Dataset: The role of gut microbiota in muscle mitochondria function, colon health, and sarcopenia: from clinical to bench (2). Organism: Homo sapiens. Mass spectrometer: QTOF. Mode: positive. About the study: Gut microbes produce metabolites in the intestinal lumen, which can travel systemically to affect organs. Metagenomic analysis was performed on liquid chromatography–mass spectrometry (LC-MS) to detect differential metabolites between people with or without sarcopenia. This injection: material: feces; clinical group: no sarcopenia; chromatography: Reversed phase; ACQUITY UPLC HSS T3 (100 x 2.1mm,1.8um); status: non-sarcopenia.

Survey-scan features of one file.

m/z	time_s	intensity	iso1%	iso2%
304.299	560	4.2e2	-	-
532.337	561	6.8e2	-	-
262.981	561	3.3e2	-	-
395.276	563	3.2e2	-	-
104.993	563	1.0e3	-	-
570.915	564	2.9e2	-	-
163.133	565	6.5e2	-	-
186.119	565	3.0e2	-	-
207.159	566	3.7e2	-	-
335.258	567	7.0e2	-	-
321.239	567	3.2e2	-	-
223.169	568	8.5e2	-	-
439.357	568	3.7e2	-	-
293.210	569	3.0e2	-	-
80.948	571	6.0e2	-	-
501.354	572	3.9e2	-	-
457.287	573	3.5e2	-	-
301.141	574	9.8e2	-	-
149.023	574	9.5e2	-	-
279.159	574	8.4e2	-	-
526.431	575	2.9e2	-	-
229.141	575	4.3e2	-	-
570.455	576	2.7e2	-	-
94.041	576	4.0e2	-	-
158.964	577	3.6e2	-	-
395.276	577	3.5e2	-	-
107.967	578	7.6e2	-	-
526.430	580	3.5e2	-	-
89.060	581	2.3e2	-	-
452.319	581	3.3e2	-	-
459.346	582	2.8e2	-	-
295.226	583	2.8e2	-	-
505.349	583	5.5e2	-	-
517.349	583	4.1e2	-	-
431.315	583	3.9e2	-	-
503.334	584	4.9e2	-	-
531.365	584	3.7e2	-	-
521.194	584	5.4e2	-	-
546.353	585	5.8e2	-	-
529.348	585	3.4e2	-	-
515.320	585	7.8e2	-	-
549.374	585	3.2e2	-	-
557.379	586	3.5e2	-	-
570.916	587	2.7e2	-	-
295.226	588	4.1e2	-	-
80.948	588	3.5e2	-	-
487.339	588	2.7e2	-	-
349.273	590	5.0e2	-	-
427.245	590	4.6e2	-	-
405.263	590	2.8e2	-	-
265.253	590	4.1e2	-	-
645.501	591	5.2e2	-	-
459.345	592	3.7e2	-	-
482.405	592	2.9e2	-	-
554.282	592	4.3e2	-	-
596.385	593	3.5e2	-	-
461.361	593	3.3e2	-	-
229.141	594	2.8e2	-	-
501.354	594	5.9e2	-	-
457.291	594	5.9e2	-	-
130.159	595	4.9e2	-	-
397.271	595	9.8e2	-	-
471.306	595	3.4e2	-	-
517.349	595	3.2e2	-	-
531.365	596	3.9e2	-	-
529.409	596	5.1e2	-	-
485.323	596	3.3e2	-	-
590.308	597	9.5e2	54	-
207.159	597	2.9e2	-	-
592.324	598	1.0e3	42	-
570.457	598	2.7e2	-	-
552.271	598	4.8e2	-	-
427.245	599	1.1e3	-	-
688.519	599	4.7e2	-	-
427.356	599	4.4e2	-	-
295.226	599	2.9e2	-	-
228.129	600	5.3e2	-	-
644.493	601	7.9e2	43	-
158.964	601	3.6e2	-	-
570.915	601	2.6e2	-	-
446.371	602	2.5e2	-	-
383.218	602	3.3e2	-	-
361.237	603	5.0e2	-	-
455.334	603	8.0e2	32	-
605.422	605	3.3e2	-	-
343.222	605	8.4e2	-	-
281.247	605	6.4e2	-	-
299.258	605	6.3e2	-	-
517.370	606	6.9e2	-	-
561.396	606	5.3e2	-	-
732.544	606	3.6e2	-	-
614.481	607	2.6e2	-	-
305.245	608	5.7e2	-	-
658.472	608	4.0e2	-	-
614.447	609	4.4e2	-	-
473.344	609	1.0e3	40	-
89.060	611	3.8e2	-	-
385.292	611	7.3e2	-	-
423.361	611	4.7e2	-	-
195.123	611	3.6e2	-	-
380.337	612	1.0e3	-	-
443.350	612	6.0e2	-	-
461.362	612	5.3e2	-	-
341.266	612	3.8e2	-	-
618.426	614	6.4e2	56	-
151.096	614	3.0e2	-	-
442.264	614	3.6e2	-	-
419.279	615	8.5e2	-	-
570.456	615	3.0e2	-	-
574.318	616	7.7e2	39	-
373.273	616	7.3e2	-	-
579.274	616	3.2e2	-	-
557.292	616	3.2e2	-	-
229.140	617	3.0e2	-	-
517.371	617	2.5e2	-	-
94.041	618	4.1e2	-	-
207.159	619	3.6e2	-	-
429.332	620	8.4e2	-	-
431.351	620	7.5e2	-	-
336.324	620	3.8e2	-	-
469.328	621	8.3e2	-	-
448.354	621	6.1e2	-	-
614.482	622	3.0e2	-	-
403.284	623	1.0e3	-	-
404.291	623	8.1e2	-	-
538.386	625	1.0e3	-	-
279.232	626	3.2e2	-	-
599.408	627	6.3e2	-	-
618.427	628	3.0e2	-	-
223.206	629	3.8e2	-	-
503.384	631	6.2e2	-	-
618.425	631	3.5e2	-	-
746.560	633	4.5e2	-	-
336.325	633	3.9e2	-	-
702.535	633	8.3e2	-	-
158.963	633	3.5e2	-	-
207.159	633	3.3e2	-	-
485.323	633	3.3e2	-	-
461.361	633	2.6e2	-	-
703.538	635	3.6e2	-	-
319.224	636	2.7e2	-	-
352.321	637	3.9e2	-	-
571.460	638	1.1e3	-	-
607.290	638	1.0e3	39	-
427.356	638	8.8e2	33	-
619.437	639	7.2e2	-	-
618.427	639	5.5e2	-	-
532.389	639	3.6e2	-	-
575.412	640	8.9e2	33	-
924.267	640	2.6e2	-	-
488.363	641	5.4e2	-	-
228.129	641	3.0e2	-	-
560.368	642	1.1e3	-	-
602.432	642	1.0e3	-	-
327.201	643	3.4e2	-	-
628.192	643	3.2e2	-	-
355.281	644	7.0e2	-	-
675.554	644	3.1e2	-	-
561.372	644	2.8e2	-	-
584.421	645	7.8e2	46	-
239.148	645	5.8e2	-	-
459.346	645	4.8e2	-	-
350.326	646	8.1e2	-	-
89.060	646	4.8e2	-	-
283.175	646	3.7e2	-	-
660.292	646	6.2e2	-	-
151.096	646	5.9e2	-	-
461.361	646	3.5e2	-	-
377.326	647	5.5e2	-	-
195.123	648	5.4e2	-	-
94.041	648	3.4e2	-	-
228.129	649	3.0e2	-	-
207.159	649	3.0e2	-	-
924.268	650	2.6e2	-	-
550.256	651	6.0e2	-	-
158.964	651	2.9e2	-	-
362.342	653	4.8e2	-	-
599.408	653	4.7e2	-	-
600.466	656	3.3e2	-	-
548.300	656	7.9e2	-	-
924.266	657	4.0e2	81	-
637.303	659	7.1e2	-	-
424.363	659	3.2e2	-	-
429.333	662	4.1e2	-	-
600.466	662	3.7e2	-	-
279.232	663	3.8e2	-	-
548.240	663	3.7e2	-	-
690.565	663	2.9e2	-	-
685.433	663	2.6e2	-	-
527.434	663	2.4e2	-	-
664.455	664	3.9e2	-	-
585.425	664	3.0e2	-	-
672.524	664	6.6e2	-	-
459.347	665	3.5e2	-	-
925.267	665	2.9e2	-	-
628.498	666	1.1e3	-	-
446.372	666	3.2e2	-	-
107.967	667	3.1e2	-	-
483.408	667	3.1e2	-	-
716.549	667	4.5e2	-	-
